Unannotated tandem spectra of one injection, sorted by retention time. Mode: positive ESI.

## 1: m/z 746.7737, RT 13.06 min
55.0515 9
115.0748 13
144.0774 20
309.1737 15
368.2103 20
690.9980 19
720.4293 20
722.9477 20
726.0901 13
738.9365 18
740.2190 20
741.4687 20
741.5439 15
743.3771 19
744.2446 38
744.8960 33
745.0696 28
746.7733 999

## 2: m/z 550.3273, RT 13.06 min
89.0593 32
133.0860 25
177.1105 28
207.7885 18
221.1387 38
243.1534 30
294.8507 12
324.8533 24
485.3039 17
534.3069 14
538.3088 13
545.0901 12
545.3221 16
545.5580 13
545.5909 30
546.0970 24
546.3084 14
550.3259 999

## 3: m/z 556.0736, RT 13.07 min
89.0606 22
123.0147 12
133.0846 20
199.1225 23
219.1205 11
221.1435 28
235.8067 12
243.1513 20
265.1662 32
331.2053 15
346.2063 13
367.8663 11
507.6123 12
544.0757 18
544.3275 25
545.2977 11
550.3249 16
556.0787 999

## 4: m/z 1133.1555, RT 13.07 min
925.8306 6
1130.9910 8
1133.1548 999

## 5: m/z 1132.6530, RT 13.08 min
1052.4673 5
1080.5129 6
1087.0005 8
1114.4935 14
1130.5093 6
1132.6532 999

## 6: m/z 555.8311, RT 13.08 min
73.0647 14
102.0671 13
177.1127 31
199.1262 15
221.1430 36
243.1264 15
243.1524 51
265.1683 23
309.1876 30
375.7265 14
386.7452 14
397.9115 14
455.9456 15
514.9815 13
529.3248 17
540.0687 19
544.0031 15
555.8340 999

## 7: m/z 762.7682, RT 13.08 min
541.2617 7
563.8094 13
658.3571 13
671.9412 13
728.9510 13
742.8638 13
743.3309 13
748.6696 13
756.6129 8
758.9009 14
759.4142 27
759.4809 16
760.1894 13
760.6774 14
761.0044 13
762.7679 999

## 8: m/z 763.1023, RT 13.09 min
429.6599 5
564.0325 11
633.9022 9
681.9462 6
700.3369 9
723.9781 18
742.3150 18
752.0646 13
753.2272 13
753.5151 17
757.4454 12
758.3714 10
759.0145 19
759.4866 19
759.8494 18
759.9531 6
761.1420 21
763.1013 999

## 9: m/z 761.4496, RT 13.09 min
175.0979 12
629.0305 13
725.9678 18
742.8845 13
749.6526 18
750.2482 16
750.8178 17
751.3329 19
752.3013 18
753.1770 17
755.7644 24
756.8792 18
757.2349 19
758.2664 18
758.7247 20
758.7805 22
759.6038 18
761.4501 999

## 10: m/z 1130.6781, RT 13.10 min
116.9721 6
144.0801 9
177.1128 9
880.7388 8
1110.1665 17
1112.5820 6
1121.5642 5
1121.6495 6
1126.9475 19
1128.8296 19
1130.6763 999

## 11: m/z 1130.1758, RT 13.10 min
565.0182 8
848.7676 7
993.6912 5
1127.2839 23
1127.9031 34
1128.3329 12
1130.1736 999

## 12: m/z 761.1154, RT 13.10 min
577.8976 21
648.5320 22
682.7371 17
740.7730 15
742.9401 21
744.1013 22
746.8702 15
750.2060 17
753.1185 21
755.3784 22
756.9861 23
758.1894 21
758.3614 43
758.4654 30
758.8525 21
759.3110 21
759.4218 23
761.1130 999

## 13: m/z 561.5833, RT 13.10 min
113.0605 16
134.0894 15
177.1071 27
195.1201 11
243.1431 39
301.8399 14
345.8696 10
386.2195 12
432.2738 11
463.2735 15
480.0462 20
490.0777 9
507.3008 17
539.8217 11
550.5571 22
553.3029 24
556.8243 49
561.5828 999

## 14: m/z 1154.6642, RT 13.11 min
598.5096 6
1145.6108 16
1150.5323 7
1153.1545 30
1154.6652 999

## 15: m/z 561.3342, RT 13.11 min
133.0853 34
177.1167 29
221.1392 15
243.1505 35
245.1341 21
309.6922 21
331.1972 20
346.1791 14
391.7286 26
394.2038 14
522.3061 15
528.2964 23
541.9779 32
545.0631 22
553.0642 30
556.0878 22
556.8268 30
561.3314 999

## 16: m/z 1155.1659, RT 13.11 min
1140.6471 14
1149.7510 9
1150.1122 14
1151.0782 12
1151.3204 6
1152.9835 9
1155.1664 999

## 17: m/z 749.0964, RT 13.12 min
89.0597 19
212.1308 34
584.7177 35
669.3017 34
703.9941 30
705.6363 34
714.3564 28
742.0408 34
744.4407 18
744.6461 28
744.9904 32
745.3765 35
746.3647 63
746.5317 69
747.0302 35
747.3667 37
747.4397 36
749.0954 999

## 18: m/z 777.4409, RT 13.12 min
278.1652 14
560.0184 8
567.6312 9
628.1605 8
682.9365 15
692.1374 7
729.4449 10
746.4106 7
747.5239 20
769.5555 20
772.6682 7
772.7947 13
774.1970 14
774.3519 20
775.4369 21
775.5972 23
777.4422 999

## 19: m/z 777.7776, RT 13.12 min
698.5709 15
730.7302 15
735.9819 15
766.3157 15
767.3091 13
768.1054 16
771.1331 15
771.1996 19
772.2834 15
772.3864 17
772.9658 30
773.0187 24
773.7487 15
775.2979 17
775.6307 17
775.9630 16
776.0593 17
777.7780 999

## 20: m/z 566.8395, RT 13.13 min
73.0672 19
89.0615 27
133.0902 17
177.1117 52
188.1052 20
232.1356 20
243.1524 46
244.1561 16
287.1780 27
309.1939 17
338.8751 16
353.2063 24
397.2452 17
397.7463 17
412.2494 21
554.8003 19
562.0637 17
566.8386 999

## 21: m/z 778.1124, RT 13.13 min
424.4379 21
581.4661 12
640.5837 9
674.5417 9
745.9327 23
747.6627 12
755.5850 24
756.0978 16
762.4623 23
762.7529 12
766.7891 23
767.3622 21
771.9504 22
774.1841 23
774.5507 24
774.9088 23
775.3762 11
778.1111 999

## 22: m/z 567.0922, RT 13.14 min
89.0584 19
133.0861 58
177.1104 13
199.1250 25
221.1385 27
243.1545 16
265.1648 17
279.8403 13
309.1989 20
353.2171 19
374.7297 13
375.2316 18
411.9169 19
450.7723 14
455.9380 10
499.9649 22
545.0834 10
567.0955 999

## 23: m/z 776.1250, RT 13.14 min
729.6035 23
731.3728 22
734.2058 23
762.5957 23
766.4533 23
766.7792 25
767.0574 23
769.7117 24
769.7883 27
770.8021 26
772.3088 23
772.5081 25
772.5583 31
773.7289 25
773.9823 24
774.1667 25
774.5852 41
776.1232 999

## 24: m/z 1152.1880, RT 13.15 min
83.0017 6
454.0722 14
890.7568 12
1051.7346 6
1089.3767 17
1114.7041 6
1137.9462 27
1144.8704 27
1147.2875 8
1148.5972 18
1149.4910 18
1150.1555 27
1152.1885 999

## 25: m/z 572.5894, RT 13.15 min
133.0861 40
199.1263 16
210.1168 19
221.1395 16
264.1680 18
265.1672 28
279.8146 13
287.1797 37
304.1652 18
370.2067 29
375.2740 12
397.7504 12
521.9821 17
522.3076 18
551.3174 16
567.8444 22
568.9149 27
572.5861 999

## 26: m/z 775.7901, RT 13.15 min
144.0773 26
250.8048 19
555.5672 28
750.0717 26
757.9019 28
758.9751 27
764.2830 27
764.3464 28
770.4474 18
770.8303 28
770.9459 30
771.7810 27
771.9932 28
772.9412 31
773.2030 30
773.8987 28
774.1832 19
775.7925 999

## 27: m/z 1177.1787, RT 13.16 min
1058.6128 9
1072.5643 5
1087.3010 13
1114.8408 12
1115.6267 8
1116.4158 10
1162.5720 7
1170.6014 13
1172.1555 13
1177.1803 999

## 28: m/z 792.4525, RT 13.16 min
707.5761 14
768.5783 20
771.7206 20
781.0101 20
785.3904 20
785.4833 15
785.5396 24
786.7667 19
787.3750 20
788.1557 20
788.8875 20
789.3743 20
789.4584 21
790.1099 20
790.2618 20
790.5225 14
790.9122 22
792.4534 999

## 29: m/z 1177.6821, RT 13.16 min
935.0235 12
953.9224 8
1040.5187 9
1112.5022 10
1161.4644 19
1170.9843 6
1174.7236 8
1175.1085 19
1175.7595 19
1175.9460 6
1177.6825 999

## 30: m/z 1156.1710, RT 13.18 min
97.8602 12
1110.2778 12
1154.4349 11
1156.1702 999

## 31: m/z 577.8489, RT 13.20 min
177.1105 33
190.1159 31
221.1333 25
243.1548 60
279.8426 19
309.1902 58
323.8646 18
338.8745 18
364.2110 34
426.9289 15
456.2815 19
532.4104 14
538.3246 13
543.9958 21
566.0551 18
566.8089 14
566.8447 13
577.8479 999

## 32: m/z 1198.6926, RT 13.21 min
1084.8934 9
1189.9291 10
1198.6901 999

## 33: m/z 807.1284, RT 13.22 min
725.0748 21
756.1203 21
780.6863 21
794.1843 18
797.3101 19
798.2713 30
799.5778 21
801.6976 21
802.8699 21
804.4230 23
804.5207 22
804.5909 23
804.8127 22
805.0242 22
805.1407 35
805.4304 54
805.5172 23
807.1279 999

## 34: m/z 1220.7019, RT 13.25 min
219.1217 12
254.3155 9
878.5075 6
1178.7852 24
1188.3651 25
1211.9110 6
1217.2668 19
1218.7079 8
1219.0721 17
1220.7053 999

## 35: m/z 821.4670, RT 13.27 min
721.9200 23
795.6010 27
799.1562 23
803.5304 27
804.8615 26
808.3608 28
814.8989 23
815.3221 27
816.4380 26
817.9796 25
818.1995 52
818.2882 53
818.7818 41
818.9878 31
819.1305 29
819.4719 27
819.7419 26
821.4702 999

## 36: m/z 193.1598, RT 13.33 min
111.0815 46
175.1467 999
193.1573 921

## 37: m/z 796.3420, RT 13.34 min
409.1627 212
410.1671 180
411.1680 11
620.4381 12
699.6923 7
753.7778 16
784.4757 10
784.7449 25
791.6953 19
793.5387 24
794.8141 24
796.3414 999

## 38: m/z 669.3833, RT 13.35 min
282.2045 135
409.1637 462
410.1683 507
468.1252 25
475.8733 42
627.8589 51
655.4139 50
655.5327 23
659.2441 35
664.7098 24
664.8060 55
666.0793 49
666.8207 50
667.0566 88
667.4757 16
669.3836 999

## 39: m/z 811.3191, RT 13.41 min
409.1648 128
425.1393 539
727.2595 82
762.5264 85
794.4138 82
798.4543 83
804.3154 81
804.8102 83
807.3793 204
807.7344 83
808.4481 171
808.5450 108
808.7419 85
808.8406 297
809.0643 88
809.5519 100
809.7697 89
811.3213 999

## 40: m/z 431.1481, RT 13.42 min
69.0329 136
81.0330 185
91.0366 148
105.0693 999
106.0733 636
111.0444 195
121.0637 460
122.9984 144
143.0089 231
183.0403 460
191.0317 470
225.0498 298
239.0673 127
251.0641 207
261.0706 301
381.0457 120
398.2524 215
414.1835 165

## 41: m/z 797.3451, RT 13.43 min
133.0861 51
409.1631 108
410.1703 262
411.1636 247
604.5712 92
700.8835 97
729.8508 65
779.4413 45
787.5368 95
788.6678 96
789.6764 57
789.9146 96
794.2260 95
794.3024 199
794.5359 100
795.3335 95
795.3745 72
797.3440 999

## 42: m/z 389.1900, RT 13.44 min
97.0300 70
105.0668 133
106.0686 43
201.0228 26
268.1258 82
284.0489 10
345.1596 24
356.9091 80
356.9444 16
357.0395 38
357.2434 12
370.8110 37
370.8646 6
370.9053 102
371.2367 26
389.1919 999

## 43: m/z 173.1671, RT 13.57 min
140.9194 19
141.9359 38
149.1123 6
153.9214 73
153.9371 31
154.9790 39
155.0994 73
173.1654 999

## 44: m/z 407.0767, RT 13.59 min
70.0675 32
253.0324 18
328.9046 9
374.7967 7
374.9609 9
375.2874 14
390.1694 10
402.4673 52
407.0759 999

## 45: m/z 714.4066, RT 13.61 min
625.7420 38
705.6929 38
705.8079 38
706.6196 38
707.7996 40
710.5338 45
710.6281 47
710.9323 73
711.5200 71
711.5707 70
711.7479 39
712.1425 39
712.4302 60
712.5690 50
712.6542 43
712.6987 45
712.7892 42
714.4036 999

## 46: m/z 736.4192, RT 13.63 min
680.7634 54
704.1921 52
726.0474 70
727.0472 145
727.9564 66
728.0247 77
731.2590 52
732.1490 57
732.4750 105
733.0562 53
734.0198 55
734.0777 72
734.1924 74
734.5551 96
734.6287 66
734.6729 131
734.8217 105
736.4150 999

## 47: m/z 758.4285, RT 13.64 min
751.6217 49
752.8353 54
753.5531 49
753.6328 125
755.1813 50
755.4359 69
755.5098 51
755.5968 54
755.6749 52
755.8891 58
756.1975 66
756.2709 55
756.3534 59
756.4036 87
756.6352 57
756.6948 64
756.8378 50
758.4297 999

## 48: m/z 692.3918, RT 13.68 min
622.2297 80
627.5032 79
632.7685 75
652.3163 79
659.7892 81
677.5707 80
679.2741 78
685.3087 68
685.5143 80
685.7071 86
687.8362 79
688.6823 65
689.1769 79
689.5942 109
689.7783 89
690.1061 80
690.2397 107
692.3893 999

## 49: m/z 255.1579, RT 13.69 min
81.0315 272
84.9594 79
196.1422 163
204.8891 48
219.0848 52
222.1924 11
222.9368 74
223.0991 100
237.0241 48
237.0777 287
237.1672 56
255.1589 999

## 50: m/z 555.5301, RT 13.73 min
256.2654 136
281.2639 65
282.2621 999
555.5293 908

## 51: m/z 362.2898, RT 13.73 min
57.0713 38
113.0748 60
114.0704 23
256.2626 101
274.2715 19
282.2615 370
283.2649 26
300.2648 36
301.2707 29
314.2242 19
318.2809 81
324.8022 19
326.2776 40
344.2367 18
344.2690 31
345.1017 13
347.1568 26
362.2930 999

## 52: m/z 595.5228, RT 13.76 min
58.0392 88
73.0302 33
80.0558 153
133.0842 41
278.9432 31
296.2569 985
297.2642 109
321.2575 48
322.2533 999
323.2530 59
577.5201 78
582.5228 85

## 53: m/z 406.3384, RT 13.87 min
70.0656 46
71.0861 77
132.1030 38
133.0858 44
212.1683 51
256.2646 159
257.2677 52
275.1440 33
290.1900 50
300.2919 999
301.2932 32
326.2825 91
344.3053 326
362.3155 74
388.3213 111

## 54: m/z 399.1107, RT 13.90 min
149.0242 41
207.0640 35
260.1342 56
263.0589 25
277.1804 48
279.1968 23
291.1943 47
335.1302 15
350.9651 18
355.0835 19
366.9802 63
367.0766 62
367.1485 35
367.1752 73
367.8817 13
381.9826 10
387.4355 35
399.1111 999

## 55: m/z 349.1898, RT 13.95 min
109.1015 219
135.0851 474
175.0612 241
184.9083 234
205.0339 421
237.0563 193
239.1300 999
243.0896 439
255.1625 393
259.0489 214
261.0994 270
299.1553 293
315.0699 205
316.2810 417
316.8934 325
317.1592 415
317.2678 351
331.2042 181

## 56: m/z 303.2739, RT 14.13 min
170.2176 30
188.9183 92
188.9558 6
205.0495 15
229.9251 14
243.1356 20
257.9306 31
268.2022 18
270.8989 39
270.9221 77
271.1508 38
286.2161 22
287.0438 11
292.7535 6
294.8891 75
303.2746 999

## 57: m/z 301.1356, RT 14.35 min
55.0540 49
69.0677 70
71.0476 116
99.0813 67
111.1155 149
127.0063 999
142.0972 51
173.0087 47
189.0886 83
206.9064 105
213.0835 96
240.2327 72
250.9294 47
251.0865 116
255.1257 65
264.9213 116
269.1617 44
283.2829 52

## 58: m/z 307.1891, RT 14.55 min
59.0473 93
82.9472 65
160.9907 236
168.9283 145
173.1337 100
202.9604 49
205.0840 90
205.2005 72
207.0985 61
209.0475 76
222.9343 193
243.9974 117
244.9873 101
251.0305 94
263.1305 67
270.9055 62
275.0378 71
307.1874 999

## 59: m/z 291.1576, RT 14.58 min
59.0488 261
71.0837 358
74.0574 236
84.9594 999
164.8728 335
165.1106 229
170.8717 182
177.9394 283
182.9208 482
193.0527 187
203.1037 454
213.0376 408
235.0444 314
240.8818 282
243.2493 734
259.0225 438
273.2639 449
291.1550 789

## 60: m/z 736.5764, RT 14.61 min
73.0630 17
184.0723 56
186.0773 28
378.7725 22
397.3068 26
450.9184 12
606.9398 35
610.8859 31
651.6160 47
687.1210 31
704.8441 16
716.7017 22
718.9954 31
719.3103 22
725.4434 45
728.9197 20
730.8169 14
736.5770 999

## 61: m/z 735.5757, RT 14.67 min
73.0630 11
133.0874 14
134.0872 22
184.0714 20
190.1218 10
259.1572 22
265.1631 20
287.1801 17
413.2577 9
624.1376 21
671.7465 32
671.7914 8
702.4308 7
722.1427 19
724.7180 32
732.6838 36
733.3943 17
735.5750 999

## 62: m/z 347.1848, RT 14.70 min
215.1324 121
215.1937 9
244.8187 54
244.8539 11
283.1248 73
294.9422 71
297.1300 11
308.0633 5
314.6961 52
315.1498 76
315.1703 98
315.2348 10
325.6776 43
328.9604 80
347.1847 999

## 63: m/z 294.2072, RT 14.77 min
192.9044 84
210.1171 140
210.1506 17
236.1314 50
258.9246 17
262.9620 70
262.9850 203
275.9604 26
294.2041 999

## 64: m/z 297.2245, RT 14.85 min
84.0870 13
91.0540 49
227.1242 43
229.1063 43
253.0919 14
261.1551 28
264.9651 9
265.0222 25
265.0733 166
265.1406 14
265.1655 23
265.2707 10
265.7180 8
266.2904 16
278.9109 8
279.2298 8
280.8893 21
297.2251 999

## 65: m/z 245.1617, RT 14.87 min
110.1078 27
153.1238 52
154.1306 74
181.1069 213
183.0156 128
191.1842 76
192.1809 178
199.1173 78
209.2052 57
213.0524 199
213.1358 882
216.9611 28
245.1601 999

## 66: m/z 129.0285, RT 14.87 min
56.9417 15
76.9939 29
84.9598 115
85.0144 32
96.9367 59
97.0046 157
100.9305 116
101.0091 19
101.9371 60
109.0237 77
111.0439 54
116.9876 38
118.9432 21
129.0308 999

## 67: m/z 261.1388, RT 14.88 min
95.0826 45
197.0860 587
228.9782 43
229.1124 999
242.9718 46
243.0913 85
244.1006 32

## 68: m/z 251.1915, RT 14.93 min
215.0197 21
218.9104 113
219.9756 9
232.9321 57
233.0703 93
235.0747 174
251.1919 999

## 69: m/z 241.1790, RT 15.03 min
58.0668 55
67.0548 33
81.0315 999
83.0834 38
99.0778 59
110.0706 124
153.0882 197
197.0639 49
197.0929 54

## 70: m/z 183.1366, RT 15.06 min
56.0050 352
57.0681 284
77.0379 388
87.0836 323
95.0840 152
108.9705 844
109.0407 93
109.0651 539
119.0691 176
132.9795 999
133.0232 547
137.0607 303
138.9656 207
139.9723 403
150.9613 490
150.9926 600
172.1186 71

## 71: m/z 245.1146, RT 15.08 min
69.0686 596
71.0491 999
71.0744 64
84.9593 185
139.1313 682
165.1643 441
165.1954 42
180.9174 344
180.9549 30
181.1108 74
183.0137 758
189.0418 202
197.0368 114
213.0222 647
213.8595 50
227.8838 148
245.1123 299

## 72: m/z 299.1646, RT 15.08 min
95.0879 470
97.0634 197
109.1019 657
123.0828 641
151.1476 262
175.1088 270
180.8756 506
183.0891 425
211.0899 999
211.1491 185
249.1361 318
253.2635 196
263.2050 284
265.7916 177
267.1921 189
282.9258 166
283.0541 386
299.1642 523

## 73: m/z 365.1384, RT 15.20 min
71.0807 32
89.0569 58
99.1146 17
126.0524 105
203.9017 30
240.2305 42
243.0992 25
245.0808 21
251.1915 26
262.2145 144
267.1496 34
269.1678 20
287.0458 17
289.1205 17
301.1621 108
307.2708 172
363.0196 21
365.1380 999

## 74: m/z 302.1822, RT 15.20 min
57.0704 78
71.0834 64
88.0775 414
97.0991 47
106.0879 245
171.0665 41
171.1529 35
204.1411 101
248.9364 203
252.8504 84
256.1449 242
256.2641 542
258.1750 172
267.1873 17
270.1594 117
284.3015 256
302.1793 999

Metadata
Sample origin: Mus musculus
MS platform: 6545 Q-TOF LC/MS
Extract: chloroform-methanol-water (1:3:1)
Treatment: ARDS, engineered EVs (IL10)
Latitude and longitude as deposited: 40.00 N, 83.02 W
Health: ARDS
Material: bronchoalveolar lavage fluid
Study: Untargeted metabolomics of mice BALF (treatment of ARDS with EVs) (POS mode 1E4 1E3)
